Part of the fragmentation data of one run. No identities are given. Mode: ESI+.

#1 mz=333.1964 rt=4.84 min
m_z = { 105.044,107.059,131.063,133.078,135.057,145.080,147.096,149.074,157.081,159.097,161.075,165.070,171.097,175.092 };
ab = { 94,54,93,76,75,71,51,80,62,100,97,65,70,73 };

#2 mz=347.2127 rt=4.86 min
m_z = { 105.043,107.059,119.061,131.062,133.079,145.080,147.058,157.080,159.097,163.055,175.056,177.072,199.095,201.109 };
ab = { 82,94,95,100,77,97,78,74,69,96,93,69,64,66 };

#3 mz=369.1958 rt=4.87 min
m_z = { 81.040,107.060,109.072,119.062,133.078,145.078,165.069,175.051,185.114,337.165,339.181,341.162,367.178,369.195 };
ab = { 1,1,1,1,1,1,1,1,1,2,1,2,1,100 };

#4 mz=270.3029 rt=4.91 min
m_z = { 95.058,102.100,105.042,133.078,143.064,145.078,157.080,159.097,173.112,184.186,186.203,187.206,213.146,270.303 };
ab = { 2,3,2,2,2,4,4,4,2,3,35,5,2,100 };

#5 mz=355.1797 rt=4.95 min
m_z = { 81.043,95.058,105.044,107.059,109.075,131.061,133.080,137.072,145.079,157.081,159.097,173.112,353.167,355.180 };
ab = { 3,3,3,3,3,4,3,3,3,5,3,3,4,100 };

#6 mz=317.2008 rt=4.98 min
m_z = { 105.044,107.060,119.061,131.062,133.078,135.057,143.063,145.079,147.059,147.094,157.080,161.076,171.097,177.073 };
ab = { 93,83,100,62,95,79,64,81,63,64,74,76,62,62 };

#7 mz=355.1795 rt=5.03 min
m_z = { 105.044,119.062,145.041,145.078,149.073,155.067,161.113,163.058,171.097,175.093,187.092,190.041,229.056,355.180 };
ab = { 4,3,3,3,3,4,5,3,3,4,4,3,3,100 };

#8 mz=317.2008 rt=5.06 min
m_z = { 105.044,107.059,119.061,131.062,133.078,143.063,145.079,147.059,147.094,157.080,159.096,161.076,163.055,171.097 };
ab = { 85,86,100,88,100,72,100,71,75,78,96,68,61,72 };

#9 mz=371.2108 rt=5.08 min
m_z = { 85.000,105.043,107.059,133.076,211.129,313.227,327.189,339.181,355.178,369.196,371.211 };
ab = { 3,1,1,1,1,1,1,1,1,8,100 };

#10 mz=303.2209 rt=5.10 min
m_z = { 93.042,105.043,107.059,119.061,121.077,133.077,135.093,143.063,145.079,147.096,157.080,159.096,171.097,173.113 };
ab = { 53,71,87,72,72,89,63,58,100,72,52,96,65,59 };

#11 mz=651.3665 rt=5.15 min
m_z = { 337.168,338.172,339.183,340.187,341.200 };
ab = { 100,22,14,2,3 };

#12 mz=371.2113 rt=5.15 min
m_z = { 97.036,107.060,135.057,145.078,157.080,159.093,163.056,169.080,177.074,188.026,251.163,309.173,369.197,371.211 };
ab = { 3,4,3,3,3,3,6,3,6,3,3,3,46,100 };

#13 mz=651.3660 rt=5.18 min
m_z = { 163.055,165.068,284.283,302.295,337.169,338.171,339.184,340.188,341.199,342.206,355.177,515.204,516.208,649.367 };
ab = { 3,3,4,5,100,16,45,4,45,4,10,3,3,6 };

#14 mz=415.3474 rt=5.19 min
m_z = { 70.034,97.048,115.061,116.046,133.074,141.045,158.060,361.313,379.324,380.310,381.314,397.337,398.322,415.347 };
ab = { 22,6,100,47,8,5,6,5,10,11,4,7,9,5 };

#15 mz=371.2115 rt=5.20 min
m_z = { 107.059,133.075,135.059,145.082,147.096,159.096,161.076,167.052,169.081,325.133,332.214,339.185,369.195,371.211 };
ab = { 2,2,3,3,3,4,2,2,2,2,3,2,27,100 };

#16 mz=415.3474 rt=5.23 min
m_z = { 70.034,115.061,116.046,119.060,133.073,141.043,158.059,159.059,361.307,379.326,380.311,397.333,398.322,415.343 };
ab = { 17,100,38,4,14,7,9,4,9,12,9,8,7,7 };

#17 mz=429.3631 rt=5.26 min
m_z = { 84.052,116.045,129.078,130.062,130.078,147.091,155.060,375.331,380.312,384.215,398.319,411.352,427.234,429.364 };
ab = { 14,37,100,15,10,37,11,6,6,6,6,7,6,34 };

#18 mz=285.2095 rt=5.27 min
m_z = { 93.042,105.043,107.059,119.061,121.077,133.077,143.063,145.079,147.095,157.081,159.096,169.080,171.097,173.113 };
ab = { 63,97,86,100,75,65,55,95,48,73,86,50,65,48 };

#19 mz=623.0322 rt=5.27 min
m_z = { 289.931,331.945,351.951,393.964,395.961,413.973,415.967,455.983,475.991,477.987,540.004,541.006,558.016,623.032 };
ab = { 5,7,5,15,4,8,10,13,16,28,74,9,23,100 };

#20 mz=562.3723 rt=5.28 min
m_z = { 86.068,104.080,105.084,132.079,133.081,178.089,562.372 };
ab = { 1,53,3,19,2,7,100 };

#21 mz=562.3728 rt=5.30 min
m_z = { 86.068,104.081,105.084,132.079,133.082,178.089,562.372 };
ab = { 2,73,4,28,2,9,100 };

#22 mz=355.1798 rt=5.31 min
m_z = { 95.058,105.043,107.059,136.910,145.081,149.073,159.095,171.098,177.071,188.027,199.091,205.106,323.148,355.179 };
ab = { 5,5,5,5,7,7,4,4,9,17,4,5,6,100 };

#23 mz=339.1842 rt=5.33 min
m_z = { 107.060,109.040,110.037,119.062,121.074,129.045,145.079,151.086,157.078,159.095,161.110,179.086,337.161,339.183 };
ab = { 12,10,10,11,8,7,7,6,11,8,6,6,10,100 };

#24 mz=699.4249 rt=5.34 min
m_z = { 323.188,337.168,338.170,339.185,340.187,341.200,343.215,355.178,369.195,381.193,383.213,384.216,385.222,387.243 };
ab = { 3,9,4,29,8,15,3,6,4,4,100,20,4,4 };

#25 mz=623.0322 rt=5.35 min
m_z = { 289.931,331.946,351.952,393.965,413.971,415.967,455.984,457.979,475.990,477.986,540.005,541.008,558.015,623.032 };
ab = { 5,10,7,17,11,10,13,5,17,32,82,10,25,100 };

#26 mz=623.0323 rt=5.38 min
m_z = { 331.944,351.952,393.964,413.971,415.966,455.982,475.990,477.986,540.004,541.008,558.016,623.032 };
ab = { 8,7,16,10,13,16,17,31,79,9,27,100 };

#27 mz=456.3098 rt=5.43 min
m_z = { 81.040,95.058,109.075,121.077,123.093,168.049,182.135,196.152,208.153,250.202,264.219,276.221,332.285,333.290 };
ab = { 8,8,5,4,15,35,4,26,20,7,18,8,100,26 };

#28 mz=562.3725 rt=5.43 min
m_z = { 86.068,104.081,105.084,132.079,133.084,404.723,562.372 };
ab = { 2,66,4,24,2,1,100 };

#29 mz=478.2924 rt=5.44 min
m_z = { 136.051,146.986,150.068,218.136,352.255,354.269,355.272,356.275,403.247,404.253,405.250,416.255,476.274,478.293 };
ab = { 7,12,5,13,5,91,23,5,33,17,5,8,3,100 };

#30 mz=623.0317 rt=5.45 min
m_z = { 289.932,331.945,351.951,393.964,413.972,415.966,455.984,457.981,475.990,477.987,540.005,541.008,558.016,623.032 };
ab = { 6,8,6,17,11,12,16,4,17,32,82,10,27,100 };

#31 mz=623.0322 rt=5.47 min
m_z = { 289.932,331.944,351.953,393.964,413.971,415.968,455.983,457.978,475.990,477.986,540.004,541.007,558.016,623.031 };
ab = { 5,7,6,16,10,11,14,4,17,26,81,8,24,100 };

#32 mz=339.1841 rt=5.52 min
m_z = { 91.026,93.042,107.058,109.074,116.036,119.061,131.061,145.079,147.094,169.084,171.098,183.099,337.169,339.183 };
ab = { 10,5,7,7,4,5,7,8,8,4,6,5,72,100 };

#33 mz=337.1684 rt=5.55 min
m_z = { 105.045,107.062,109.074,119.061,133.079,145.079,147.095,149.076,159.095,169.081,180.079,183.015,189.080,337.169 };
ab = { 7,4,7,6,9,7,5,5,7,6,6,6,6,100 };

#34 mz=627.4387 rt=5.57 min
m_z = { 180.080,189.086,322.196,322.697,323.195,325.204,326.207,327.216,341.170,359.181 };
ab = { 5,11,13,6,2,100,21,5,5,7 };

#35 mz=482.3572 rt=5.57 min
m_z = { 86.068,98.958,104.080,105.084,124.976,166.043,180.080,184.055,185.058,189.086,341.170,359.181,482.356 };
ab = { 13,2,100,6,25,5,2,87,5,4,6,8,52 };

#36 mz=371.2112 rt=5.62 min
m_z = { 119.060,124.997,126.001,131.063,172.080,180.078,189.085,269.175,270.179,311.188,325.133,339.185,369.197,371.211 };
ab = { 3,78,3,2,4,3,4,33,5,3,3,3,21,100 };

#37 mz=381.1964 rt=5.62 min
m_z = { 107.059,133.077,147.093,159.098,180.081,321.170,323.184,325.203,339.183,340.185,341.198,343.181,357.199,381.195 };
ab = { 13,17,18,17,15,25,15,14,76,16,26,13,14,100 };

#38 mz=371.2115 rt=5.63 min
m_z = { 119.058,124.997,126.001,146.013,180.082,201.072,203.086,269.175,283.119,311.188,337.170,359.179,369.196,371.210 };
ab = { 3,71,4,3,3,3,6,29,4,4,6,3,25,100 };

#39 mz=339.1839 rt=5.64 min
m_z = { 114.065,116.045,119.064,135.058,143.063,159.095,165.050,189.145,198.206,240.254,241.256,282.267,299.293,339.184 };
ab = { 6,4,3,4,4,4,4,3,6,23,4,8,12,100 };

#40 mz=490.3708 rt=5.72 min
m_z = { 104.081,105.084,132.078,133.081,313.264,490.371 };
ab = { 79,4,26,2,2,100 };

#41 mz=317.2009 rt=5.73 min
m_z = { 93.042,105.043,107.059,119.061,131.062,133.078,135.057,143.063,145.079,157.080,159.096,161.076,171.096,183.097 };
ab = { 62,70,80,83,79,98,50,61,100,75,77,56,54,52 };

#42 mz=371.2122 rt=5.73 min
m_z = { 93.043,107.060,119.062,124.997,131.062,133.078,145.080,173.077,189.090,203.086,247.913,269.174,369.196,371.211 };
ab = { 4,4,5,24,5,5,4,6,6,4,5,18,33,100 };

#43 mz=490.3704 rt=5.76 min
m_z = { 85.072,95.058,104.080,109.076,123.093,132.079,239.222,240.225,313.263,314.264,355.179,432.250,433.254,490.370 };
ab = { 4,3,55,7,3,15,19,4,37,4,4,6,3,100 };

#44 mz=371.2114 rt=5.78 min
m_z = { 91.026,107.057,109.077,145.081,171.102,173.112,181.086,183.097,184.054,203.088,240.090,247.919,369.196,371.209 };
ab = { 12,10,9,10,9,14,10,9,14,29,9,10,74,100 };

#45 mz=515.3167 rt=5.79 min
m_z = { 104.080,123.090,157.081,173.073,185.076,311.115,325.206,329.133,341.173,345.165,422.297,486.303,513.277,515.316 };
ab = { 10,8,7,7,5,6,8,6,8,6,6,10,5,100 };

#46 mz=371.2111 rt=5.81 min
m_z = { 91.025,119.062,124.997,149.077,157.081,163.054,184.055,189.146,217.107,269.173,339.182,353.203,369.194,371.211 };
ab = { 14,9,22,8,14,8,8,14,7,10,12,8,70,100 };

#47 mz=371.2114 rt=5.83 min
m_z = { 95.058,105.043,119.061,123.058,124.997,133.077,147.096,179.016,229.905,269.175,309.209,353.208,369.198,371.211 };
ab = { 3,7,3,3,49,4,3,4,3,14,3,3,31,100 };

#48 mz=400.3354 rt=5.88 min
m_z = { 84.999,86.003,95.057,129.054,144.079,145.081,239.223,341.259,342.264,400.336 };
ab = { 100,3,3,2,13,2,5,20,4,77 };

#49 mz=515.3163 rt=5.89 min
m_z = { 86.069,104.081,105.085,132.078,156.016,185.021,359.181,457.265,513.299,515.317 };
ab = { 1,8,1,3,1,1,1,3,1,100 };

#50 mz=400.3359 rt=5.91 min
m_z = { 84.999,86.003,107.060,109.074,115.935,119.061,143.064,144.081,334.261,339.182,341.260,343.186,398.261,400.336 };
ab = { 100,6,4,5,6,5,4,15,10,4,20,3,21,66 };

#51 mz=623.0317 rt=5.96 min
m_z = { 289.932,331.944,351.952,393.963,413.971,415.966,455.983,457.978,475.990,477.985,540.005,541.007,558.016,623.032 };
ab = { 5,9,6,17,12,10,15,5,16,29,84,10,24,100 };

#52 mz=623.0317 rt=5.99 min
m_z = { 289.934,331.945,351.952,393.964,413.971,415.966,455.984,457.980,475.991,477.985,540.004,541.008,558.015,623.031 };
ab = { 6,10,8,22,16,13,16,6,21,36,91,9,30,100 };

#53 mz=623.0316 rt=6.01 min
m_z = { 289.933,331.944,351.952,393.965,413.971,415.966,455.983,457.980,475.990,477.986,540.004,541.007,558.015,623.032 };
ab = { 5,10,7,20,13,11,16,6,20,34,87,9,28,100 };

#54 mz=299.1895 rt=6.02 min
m_z = { 93.042,105.043,119.061,121.076,131.062,133.078,143.063,145.078,147.059,147.096,149.075,157.081,175.092,177.073 };
ab = { 72,93,86,55,54,56,76,85,53,51,74,52,100,58 };

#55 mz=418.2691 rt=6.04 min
m_z = { 109.024,136.051,150.067,151.073,198.038,212.054,218.136,219.141,286.201,354.268,355.272,356.273,403.246,418.269 };
ab = { 1,2,8,1,1,2,22,6,3,44,11,1,3,100 };

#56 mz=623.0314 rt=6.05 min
m_z = { 331.945,351.951,393.964,413.971,415.967,455.982,457.980,475.990,477.985,478.979,540.004,541.007,558.016,623.032 };
ab = { 8,6,15,9,10,14,4,16,27,4,80,9,23,100 };

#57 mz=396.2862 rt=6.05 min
m_z = { 81.041,95.058,108.022,109.075,121.077,123.092,137.109,196.152,208.153,250.204,264.220,276.220,332.285,333.288 };
ab = { 7,9,42,9,6,15,5,19,19,4,14,7,100,15 };

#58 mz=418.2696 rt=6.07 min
m_z = { 136.050,150.068,151.074,171.013,212.054,218.136,219.141,286.204,354.268,355.272,356.276,403.244,404.253,418.269 };
ab = { 2,6,1,2,1,23,7,4,44,8,3,4,1,100 };

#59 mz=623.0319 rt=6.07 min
m_z = { 289.931,331.944,351.952,393.964,413.971,415.967,455.983,457.980,475.990,477.986,540.004,541.006,558.016,623.031 };
ab = { 5,9,5,16,11,9,16,4,15,28,79,9,25,100 };

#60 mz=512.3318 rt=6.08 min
m_z = { 71.055,75.013,85.073,88.011,98.957,106.023,154.989,173.001,185.998,327.315,328.318,402.258,407.288,425.296 };
ab = { 9,10,16,46,100,32,76,44,17,43,9,7,12,34 };

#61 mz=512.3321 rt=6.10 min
m_z = { 75.013,85.073,88.011,98.957,106.024,154.989,173.002,185.999,327.317,328.317,338.297,402.255,425.297,426.300 };
ab = { 18,20,50,100,28,83,45,25,48,10,12,36,33,11 };

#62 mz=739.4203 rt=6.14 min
m_z = { 184.054,343.174,355.180,357.195,371.175,381.196,382.197,387.176,389.188,705.402,719.391,736.422,737.419,739.431 };
ab = { 64,17,34,25,20,100,15,14,18,17,17,22,50,15 };

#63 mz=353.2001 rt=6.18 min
m_z = { 81.041,105.043,119.060,121.075,138.984,157.080,161.076,165.070,177.074,181.132,196.106,341.171,351.165,353.199 };
ab = { 5,5,5,7,4,6,8,6,4,6,5,5,4,100 };

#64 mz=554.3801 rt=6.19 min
m_z = { 86.069,104.081,105.084,124.975,166.043,181.009,184.054,209.011,240.085,241.088,258.096,259.100,520.375,521.381 };
ab = { 6,45,4,19,4,27,35,3,56,5,100,14,43,18 };

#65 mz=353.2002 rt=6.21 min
m_z = { 121.043,132.032,133.078,145.081,159.097,165.073,171.095,173.114,179.123,180.127,183.097,197.033,218.086,353.199 };
ab = { 7,6,9,7,6,9,6,7,11,12,7,6,5,100 };

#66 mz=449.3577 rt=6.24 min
m_z = { 126.007,159.096,164.027,165.010,182.040,269.178,324.316,376.290,377.299,395.325,413.334,432.319,433.321,434.334 };
ab = { 16,7,9,8,20,8,30,17,7,12,9,100,25,39 };

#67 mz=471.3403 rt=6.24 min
m_z = { 71.054,75.015,98.957,129.981,142.004,154.988,173.002,327.315,328.315,346.291,409.159,425.297,469.314,471.339 };
ab = { 3,3,10,7,4,9,6,4,3,3,3,5,3,100 };

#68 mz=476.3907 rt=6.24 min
m_z = { 74.030,116.046,129.978,251.035,344.344,345.347,355.219,417.185,440.368,442.288,443.292,473.346,474.342,476.396 };
ab = { 5,6,18,5,57,12,5,12,7,100,30,22,11,15 };

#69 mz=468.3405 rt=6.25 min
m_z = { 75.014,85.075,98.957,123.991,142.003,154.990,173.001,294.304,295.309,312.316,327.316,425.298,426.297,448.319 };
ab = { 18,12,100,12,30,56,44,91,18,22,43,37,11,11 };

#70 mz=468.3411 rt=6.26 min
m_z = { 85.072,98.957,123.991,154.989,173.002,294.305,295.308,312.316,313.318,327.316,392.284,425.295,448.314,466.325 };
ab = { 4,18,3,12,7,100,19,25,8,6,5,8,7,9 };

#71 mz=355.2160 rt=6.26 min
m_z = { 91.027,119.060,123.057,142.055,149.076,195.093,213.069,261.150,284.135,310.339,324.317,339.183,353.200,355.215 };
ab = { 1,3,3,1,2,2,1,2,1,2,2,1,18,100 };

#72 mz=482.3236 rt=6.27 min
m_z = { 136.050,150.067,206.135,220.151,358.300,359.305,360.315,407.278,418.322,419.327,422.301,423.303,424.300,482.324 };
ab = { 7,4,3,3,34,9,4,3,25,9,100,27,7,67 };

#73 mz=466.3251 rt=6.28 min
m_z = { 84.052,154.989,294.304,295.308,296.309,312.316,313.319,392.285,448.313,466.325 };
ab = { 2,6,100,25,2,26,6,6,6,8 };

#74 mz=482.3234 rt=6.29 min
m_z = { 136.052,150.066,206.135,220.153,358.300,359.305,360.312,407.277,418.324,419.326,422.301,423.303,424.300,482.323 };
ab = { 5,4,4,3,31,11,4,3,30,8,100,26,6,63 };

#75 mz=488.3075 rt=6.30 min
m_z = { 120.941,145.976,176.973,177.978,194.987,312.314,365.293,427.254,445.264,446.266,447.280,479.238,488.305 };
ab = { 6,4,40,3,7,2,4,10,100,27,6,2,5 };

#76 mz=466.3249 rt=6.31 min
m_z = { 84.051,98.957,154.989,294.304,295.308,296.310,312.316,313.319,392.286,448.312,466.326 };
ab = { 2,2,5,100,25,2,22,7,6,4,7 };

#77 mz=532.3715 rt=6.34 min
m_z = { 86.068,104.081,146.960,473.296,474.299,475.303,532.371 };
ab = { 4,22,6,100,28,5,14 };

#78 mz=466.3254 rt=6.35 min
m_z = { 84.052,154.990,198.035,294.304,295.308,296.310,312.315,313.322,392.289,393.288,448.313,466.325 };
ab = { 4,8,2,100,28,2,24,4,8,2,5,9 };

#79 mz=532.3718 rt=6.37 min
m_z = { 86.068,104.081,146.960,473.296,474.300,475.303,532.371 };
ab = { 3,23,6,100,29,3,15 };

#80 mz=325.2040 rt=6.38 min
m_z = { 95.057,105.045,121.073,129.045,133.077,145.078,147.096,157.082,159.095,184.057,185.116,189.086,199.131,325.204 };
ab = { 8,7,7,7,15,19,17,8,15,8,9,7,7,100 };

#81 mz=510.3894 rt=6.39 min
m_z = { 86.068,104.081,105.084,124.976,166.043,184.055,185.058,508.374,510.389 };
ab = { 11,100,7,20,5,86,4,2,62 };

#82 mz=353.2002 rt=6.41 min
m_z = { 93.043,105.042,109.040,117.045,133.078,135.093,143.063,145.081,165.073,190.077,201.028,291.112,310.333,353.200 };
ab = { 5,4,6,5,4,4,5,5,5,4,5,6,4,100 };

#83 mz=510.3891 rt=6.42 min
m_z = { 86.068,104.081,105.084,124.976,166.043,184.055,185.057,510.388 };
ab = { 12,100,6,19,4,81,5,60 };

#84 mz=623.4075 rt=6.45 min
m_z = { 323.189,324.192,325.197,341.200,342.203,540.005 };
ab = { 100,22,3,19,4,4 };

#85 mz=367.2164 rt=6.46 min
m_z = { 105.043,119.063,133.078,145.080,157.080,159.096,215.129,307.192,323.188,324.192,325.195,341.198,342.204,367.216 };
ab = { 5,4,4,4,4,5,7,6,45,100,15,12,28,52 };

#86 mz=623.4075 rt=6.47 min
m_z = { 323.189,324.192,325.198,341.200,342.203,477.985,540.004 };
ab = { 100,22,3,19,4,2,5 };

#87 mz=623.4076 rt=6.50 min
m_z = { 323.189,324.192,325.203,331.945,341.200,393.964,413.971,415.967,455.982,475.990,477.985,540.004,541.007,558.016 };
ab = { 100,22,10,8,19,16,9,9,13,15,26,68,7,23 };

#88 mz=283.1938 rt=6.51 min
m_z = { 107.058,119.061,143.063,145.080,157.080,159.096,169.082,171.098,175.092,183.098,185.113,211.132,227.165,283.195 };
ab = { 54,49,58,96,100,64,57,80,53,48,63,51,49,59 };

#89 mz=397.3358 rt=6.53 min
m_z = { 70.034,95.057,97.048,115.061,116.063,141.043,291.151,297.170,309.164,333.314,343.188,361.192,361.310,379.324 };
ab = { 11,3,4,100,4,5,3,3,4,4,3,3,5,5 };

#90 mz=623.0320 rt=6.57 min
m_z = { 184.055,289.932,331.945,351.951,393.964,413.971,415.966,455.983,475.990,477.986,540.004,541.006,558.016,623.032 };
ab = { 13,6,10,7,19,12,12,17,17,30,83,10,23,100 };

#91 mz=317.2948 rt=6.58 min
m_z = { 105.044,119.061,131.062,133.078,135.057,143.063,145.080,147.058,157.079,159.097,161.076,171.098,177.070,183.098 };
ab = { 87,78,99,100,57,62,78,57,79,82,54,89,59,65 };

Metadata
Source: Sarcophyton glaucum
Acquired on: maXis
Study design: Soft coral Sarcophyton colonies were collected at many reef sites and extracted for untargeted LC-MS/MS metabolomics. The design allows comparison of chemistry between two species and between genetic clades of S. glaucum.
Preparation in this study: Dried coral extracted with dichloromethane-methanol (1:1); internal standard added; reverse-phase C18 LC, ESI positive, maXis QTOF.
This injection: method: C18 reverse phase, ESI positive, maXis; extract: dichloromethane-methanol (1:1); genotype: clade D; latitude and longitude as deposited: 7.70 N, 134.56 E; material: soft coral tissue, dried
Title: Sarcophyton coral samples from Palau
